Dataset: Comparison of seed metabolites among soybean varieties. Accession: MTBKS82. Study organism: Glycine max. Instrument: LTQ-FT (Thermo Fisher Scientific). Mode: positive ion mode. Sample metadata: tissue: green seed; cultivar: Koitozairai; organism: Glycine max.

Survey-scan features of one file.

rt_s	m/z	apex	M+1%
2788	376.048	1.7e3	-
2788	1141.704	9.1e2	-
2793	389.260	1.6e3	-
2793	541.281	1.3e3	-
2793	699.496	1.1e3	-
2798	778.520	2.0e3	-
2798	1139.573	1.4e3	-
2798	747.517	1.3e3	-
2798	709.515	1.0e3	-
2801	683.463	1.4e3	-
2801	810.874	1.2e3	62
2801	1132.566	7.5e2	-
2803	1102.753	2.1e3	-
2803	308.001	1.8e3	-
2803	607.266	1.1e3	-
2803	573.488	7.6e2	-
2806	379.039	4.1e3	35
2806	779.517	1.4e3	-
2806	1124.783	1.3e3	-
2806	1134.708	1.0e3	-
2806	779.592	9.0e2	-
2806	1119.603	8.6e2	-
2809	778.563	3.0e3	-
2809	864.259	2.4e3	-
2809	1494.536	1.8e3	-
2809	1104.707	1.6e3	-
2809	811.920	1.4e3	-
2809	1124.824	1.1e3	-
2811	378.015	2.2e3	-
2811	1102.581	1.2e3	-
2811	304.640	1.0e3	-
2811	189.015	8.4e2	-
2814	1124.709	3.3e3	-
2814	1123.593	2.2e3	-
2814	711.531	9.7e2	-
2816	1133.708	2.4e3	-
2816	778.516	1.9e3	-
2816	1132.652	1.8e3	-
2816	1147.756	1.5e3	-
2816	626.279	1.2e3	-
2816	117.589	9.4e2	-
2819	376.019	2.3e3	-
2819	1118.647	2.0e3	-
2819	1132.569	1.1e3	108
2822	810.372	1.7e3	-
2822	378.050	1.1e3	-
2822	188.018	9.5e2	-
2824	378.039	3.8e3	-
2824	1120.754	1.4e3	-
2827	377.042	2.2e3	-
2827	617.515	2.2e3	-
2827	1133.659	1.3e3	-
2827	959.652	1.3e3	-
2832	609.267	1.6e3	-
2832	740.545	1.4e3	-
2832	550.829	9.6e2	-
2835	1134.748	4.6e3	-
2835	1083.687	1.5e3	-
2835	741.490	1.3e3	-
2835	1139.782	8.4e2	95
2835	1126.719	7.5e2	-
2838	958.647	2.2e3	-
2838	779.580	1.5e3	-
2838	377.032	9.2e2	-
2840	1132.790	2.0e3	-
2840	541.282	1.5e3	-
2840	1133.834	1.4e3	-
2840	1123.819	1.1e3	-
2840	685.500	9.5e2	-
2840	377.022	9.2e2	-
2840	711.461	8.1e2	-
2843	599.410	2.4e3	-
2843	1132.654	1.4e3	-
2843	1141.748	9.2e2	-
2845	779.481	1.1e3	-
2845	1139.487	1.0e3	-
2845	688.500	9.6e2	-
2848	778.517	1.9e3	-
2848	1139.525	1.0e3	-
2848	1118.550	9.4e2	-
2848	1101.822	8.8e2	-
2848	810.327	8.2e2	-
2851	632.392	1.8e3	-
2851	309.998	1.7e3	-
2853	872.577	2.7e3	-
2853	377.041	2.6e3	-
2853	999.560	1.5e3	-
2856	1102.538	1.0e3	-
2858	392.287	3.9e3	-
2858	391.296	2.6e3	-
2858	378.016	2.6e3	-
2858	1102.637	1.4e3	-
2858	392.272	1.0e3	-
2861	391.291	3.6e3	-
2861	1123.590	2.2e3	-
2861	391.264	2.2e3	-
2861	391.269	1.9e3	-
2861	391.300	1.3e3	-
2861	1000.561	1.1e3	-
2861	189.015	8.8e2	-
2861	1140.530	8.5e2	-
2863	379.038	3.9e3	-
2863	308.001	2.0e3	-
2863	304.634	1.7e3	-
2866	391.274	3.7e3	33
2866	195.641	1.8e3	-
2866	811.919	1.7e3	-
2866	1125.712	1.6e3	-
2866	541.279	1.5e3	-
2866	698.556	1.3e3	-
2866	1121.732	1.2e3	-
2869	304.641	1.5e3	-
2869	195.640	1.2e3	-
2869	699.497	1.0e3	-
2869	1125.563	7.4e2	-
2871	392.267	1.5e3	-
2874	810.395	9.4e2	-
2874	377.046	8.7e2	-
2874	570.309	8.7e2	-
2876	741.508	1.7e3	-
2876	309.998	1.1e3	-
2879	779.519	7.9e2	-
2881	747.518	1.4e3	-
2884	740.544	2.7e3	-
2884	235.169	9.3e2	-
2887	741.566	1.0e3	-
2887	709.500	9.5e2	-
2889	1140.745	2.1e3	-
2889	1118.647	1.9e3	-
2889	1123.820	1.1e3	-
2889	188.018	1.1e3	-
2889	1118.553	9.9e2	-
2889	810.378	9.8e2	-
2889	370.258	9.3e2	-
2892	1123.707	6.0e3	88
2892	376.029	4.3e3	-
2892	1123.594	2.4e3	-
2892	380.038	2.3e3	-
2892	1101.614	2.2e3	-
2892	833.519	1.9e3	-
2892	561.820	1.4e3	-
2892	611.287	1.4e3	-
2892	779.568	1.2e3	-
2892	188.017	1.2e3	-
2892	1101.828	1.1e3	-
2892	779.483	7.5e2	-
2894	728.523	4.3e3	-
2894	1140.617	3.3e3	-
2894	376.019	3.0e3	20
2894	1494.550	2.1e3	-
2894	740.563	2.0e3	-
2894	1126.687	1.9e3	-
2894	1133.791	1.7e3	-
2894	376.048	1.7e3	-
2894	740.448	1.4e3	-
2894	741.549	1.3e3	-
2894	1139.781	1.3e3	82
2894	741.451	1.3e3	-
2894	379.030	9.3e2	-
2894	1123.430	9.2e2	-
2894	117.589	9.1e2	-
2894	391.308	7.8e2	-
2894	741.587	7.6e2	-
2897	559.342	9.1e2	-
2900	1118.628	1.7e3	-
2900	741.490	1.6e3	-
2902	729.527	1.7e3	-
2902	716.542	7.3e2	-
2905	885.553	1.3e3	-
2908	1102.540	1.2e3	-
2908	1132.613	1.2e3	-
2908	1119.657	1.0e3	-
2908	376.053	8.8e2	-
2908	1134.710	8.6e2	-
2910	376.019	2.6e3	-
2910	688.499	9.1e2	-
2913	1081.613	1.1e3	-
2913	1134.788	1.0e3	-
2913	1141.579	8.4e2	-
2916	703.511	1.8e3	-
2916	1124.764	1.6e3	-
2916	1123.786	1.3e3	-
2916	309.998	1.2e3	-
2916	1102.624	1.2e3	-
2916	1132.572	1.2e3	-
2916	740.581	1.2e3	-
2916	559.353	1.1e3	-
2916	1119.555	1.0e3	-
2918	236.184	2.5e3	-
2921	541.281	2.2e3	-
2921	1141.707	1.6e3	-
2921	1119.857	1.1e3	-
2924	551.853	1.3e3	-
2924	609.230	1.2e3	-
2924	810.328	1.1e3	-
2926	447.251	1.4e3	-
2926	747.520	1.3e3	-
2926	569.806	1.1e3	-
2926	1139.477	7.9e2	-
2929	740.488	2.3e3	-
